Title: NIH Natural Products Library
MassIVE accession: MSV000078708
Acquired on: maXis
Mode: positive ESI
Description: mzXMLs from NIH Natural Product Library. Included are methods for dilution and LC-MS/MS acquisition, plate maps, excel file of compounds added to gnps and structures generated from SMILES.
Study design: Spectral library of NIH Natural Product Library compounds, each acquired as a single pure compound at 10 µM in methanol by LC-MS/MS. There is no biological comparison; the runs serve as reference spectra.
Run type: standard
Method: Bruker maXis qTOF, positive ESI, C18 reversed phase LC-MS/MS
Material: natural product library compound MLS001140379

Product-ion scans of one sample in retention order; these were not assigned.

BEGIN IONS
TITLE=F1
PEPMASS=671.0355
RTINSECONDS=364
269.086 625
292.062 343
297.058 366
305.040 343
325.042 404
325.118 435
347.121 999
347.169 351
348.136 709
349.128 366
377.892 381
443.416 366
561.088 511
617.172 351
END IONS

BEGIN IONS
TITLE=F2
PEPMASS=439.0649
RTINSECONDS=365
95.091 158
105.032 250
133.031 302
136.926 189
147.040 139
163.039 999
164.043 418
181.049 263
191.065 226
246.078 163
297.066 137
300.291 126
405.165 223
437.289 131
END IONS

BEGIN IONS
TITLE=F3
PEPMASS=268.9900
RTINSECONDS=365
109.027 69
123.008 187
137.019 125
138.962 123
141.021 123
148.006 92
165.019 999
166.015 85
179.028 125
182.112 80
199.131 95
208.087 111
240.954 83
252.166 97
END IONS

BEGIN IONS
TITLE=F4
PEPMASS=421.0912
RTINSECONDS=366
107.082 296
141.090 290
146.979 709
147.039 315
163.038 716
203.044 382
217.077 284
221.054 999
242.932 284
285.148 278
321.144 857
334.985 407
419.182 586
419.331 308
END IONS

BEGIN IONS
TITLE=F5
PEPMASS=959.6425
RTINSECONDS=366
134.017 470
226.946 353
354.139 392
357.138 421
371.157 999
372.181 421
407.888 578
408.158 411
421.240 353
429.108 333
531.087 411
568.343 441
599.111 333
691.267 509
END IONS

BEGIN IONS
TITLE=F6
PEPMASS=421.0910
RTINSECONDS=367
141.089 251
146.974 251
149.022 258
159.113 327
163.039 999
163.074 327
177.058 270
181.048 327
219.090 264
269.989 239
281.132 283
321.150 396
345.781 295
419.183 239
END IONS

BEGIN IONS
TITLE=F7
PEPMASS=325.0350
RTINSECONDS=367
121.839 107
131.086 153
135.072 86
152.984 150
164.968 86
165.018 999
166.018 144
167.034 104
185.016 141
199.035 95
204.907 121
236.902 127
242.296 63
283.001 104
END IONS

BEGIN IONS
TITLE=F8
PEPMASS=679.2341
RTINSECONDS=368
205.084 587
234.936 698
268.983 603
270.919 618
296.336 714
357.150 587
371.161 999
372.166 571
374.149 650
391.118 650
429.129 571
439.131 571
483.726 809
487.195 571
END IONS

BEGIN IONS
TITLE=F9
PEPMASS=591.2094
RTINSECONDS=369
168.070 999
223.098 644
231.133 821
305.242 596
306.189 725
312.887 515
346.303 580
352.841 725
365.785 451
402.844 451
439.156 467
496.207 612
521.218 628
538.309 854
END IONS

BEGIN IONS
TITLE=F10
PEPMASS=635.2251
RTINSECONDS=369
126.054 867
133.980 660
237.049 660
270.978 754
291.216 791
338.250 943
366.146 867
368.790 678
371.164 773
389.169 697
420.196 791
463.282 999
600.394 924
613.840 999
END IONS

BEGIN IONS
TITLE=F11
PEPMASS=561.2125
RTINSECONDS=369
107.970 753
123.130 771
140.056 999
142.067 683
284.859 701
350.922 736
357.135 631
394.128 613
414.662 631
422.672 771
425.090 648
441.165 631
469.126 666
541.125 613
END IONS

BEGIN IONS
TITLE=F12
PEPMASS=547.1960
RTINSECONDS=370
135.084 694
140.921 711
140.992 728
239.089 711
334.214 525
371.159 694
383.816 559
384.893 626
385.151 728
413.119 576
437.173 660
514.434 999
544.222 813
545.398 559
END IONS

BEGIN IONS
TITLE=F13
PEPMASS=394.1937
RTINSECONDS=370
149.023 999
201.102 333
219.846 240
231.187 250
255.165 426
309.272 462
END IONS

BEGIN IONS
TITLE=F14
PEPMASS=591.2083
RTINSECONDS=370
156.951 906
218.067 851
224.909 796
250.182 888
349.187 740
357.151 999
371.154 962
405.185 722
422.284 777
425.131 832
461.284 666
512.076 722
587.834 647
589.288 685
END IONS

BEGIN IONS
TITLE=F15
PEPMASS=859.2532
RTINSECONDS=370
115.039 599
215.088 514
331.172 514
344.746 542
357.124 557
371.165 614
372.160 999
378.915 557
490.121 471
528.523 542
553.028 542
582.068 485
764.306 585
854.018 542
END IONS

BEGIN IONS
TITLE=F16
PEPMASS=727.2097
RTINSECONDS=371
111.036 560
133.987 572
170.206 548
199.095 524
214.123 511
228.126 609
248.194 439
347.838 585
371.168 999
428.054 500
460.053 511
492.769 439
516.743 439
587.834 463
END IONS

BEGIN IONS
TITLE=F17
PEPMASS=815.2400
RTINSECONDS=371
202.097 608
216.931 796
227.129 637
355.887 666
371.161 999
380.928 724
397.232 623
400.184 767
412.036 623
429.105 883
505.150 796
595.333 623
709.308 695
729.392 623
END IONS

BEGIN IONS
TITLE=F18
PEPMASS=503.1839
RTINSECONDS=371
156.058 759
181.088 832
203.037 777
231.085 777
254.997 832
291.016 943
306.325 740
371.156 999
375.047 684
383.126 666
419.181 795
420.197 943
442.194 684
458.181 832
END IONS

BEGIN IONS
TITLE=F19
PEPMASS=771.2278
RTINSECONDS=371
107.962 455
185.076 428
226.937 339
340.847 392
371.160 999
401.141 374
432.120 383
482.157 383
507.273 374
517.363 553
521.782 339
533.164 392
598.114 535
735.422 366
END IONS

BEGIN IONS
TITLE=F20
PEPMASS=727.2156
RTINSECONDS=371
155.065 642
186.093 767
258.143 660
273.118 856
316.184 999
347.174 660
371.171 678
372.177 874
596.441 660
604.008 695
641.343 874
641.405 802
642.335 731
708.375 731
END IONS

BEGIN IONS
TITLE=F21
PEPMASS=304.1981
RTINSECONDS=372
163.135 421
212.240 999
246.891 431
254.991 294
261.010 490
END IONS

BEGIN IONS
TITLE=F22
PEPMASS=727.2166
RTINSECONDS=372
200.105 522
229.116 532
255.194 577
271.152 965
335.132 532
355.156 522
371.165 777
372.177 522
424.963 544
479.244 999
641.350 988
641.388 732
643.380 532
724.522 555
END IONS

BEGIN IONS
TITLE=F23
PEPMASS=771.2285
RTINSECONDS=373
177.111 725
215.077 725
227.123 693
257.112 741
343.166 902
359.207 693
375.194 886
385.186 693
391.221 789
413.743 725
561.712 677
601.731 741
685.375 999
701.749 757
END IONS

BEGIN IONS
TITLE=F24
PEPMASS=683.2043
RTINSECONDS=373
203.179 779
232.093 661
260.898 661
297.283 749
314.209 661
315.176 661
370.141 823
371.169 749
372.169 691
592.084 735
597.308 882
597.352 808
677.374 705
680.470 999
END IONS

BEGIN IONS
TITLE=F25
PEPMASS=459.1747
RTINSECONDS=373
132.082 999
236.144 660
243.063 711
248.125 694
301.326 559
305.215 711
351.135 678
371.168 694
372.164 593
374.173 762
381.115 644
400.232 813
416.899 593
435.041 660
END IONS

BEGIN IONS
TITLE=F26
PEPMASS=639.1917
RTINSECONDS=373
107.970 788
132.984 788
141.059 999
199.095 826
286.949 826
352.939 769
357.120 941
373.184 884
406.877 922
437.169 826
450.309 769
501.119 788
570.091 807
637.371 826
END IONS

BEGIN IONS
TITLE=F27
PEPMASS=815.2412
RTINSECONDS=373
107.966 851
133.079 740
151.970 759
158.980 999
164.031 796
240.917 777
264.928 722
292.859 814
318.865 962
371.171 907
391.174 833
431.115 981
439.161 796
537.400 759
END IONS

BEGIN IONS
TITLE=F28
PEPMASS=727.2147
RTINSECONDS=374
183.107 321
187.126 274
243.121 466
271.157 321
287.150 393
371.159 999
419.177 279
463.247 300
479.251 419
480.259 362
641.354 714
642.358 890
654.213 279
693.861 300
END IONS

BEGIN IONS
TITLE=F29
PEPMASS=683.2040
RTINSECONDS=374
129.990 631
139.084 536
200.104 715
226.952 589
232.089 547
257.127 757
277.955 589
287.094 557
287.143 810
331.168 999
405.156 821
512.431 610
524.686 536
661.994 547
END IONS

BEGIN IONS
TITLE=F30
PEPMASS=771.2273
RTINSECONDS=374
147.117 800
274.139 879
347.159 979
371.166 800
383.153 939
392.868 999
419.177 819
421.237 800
422.758 859
523.105 819
563.878 919
654.686 839
676.239 800
721.396 879
END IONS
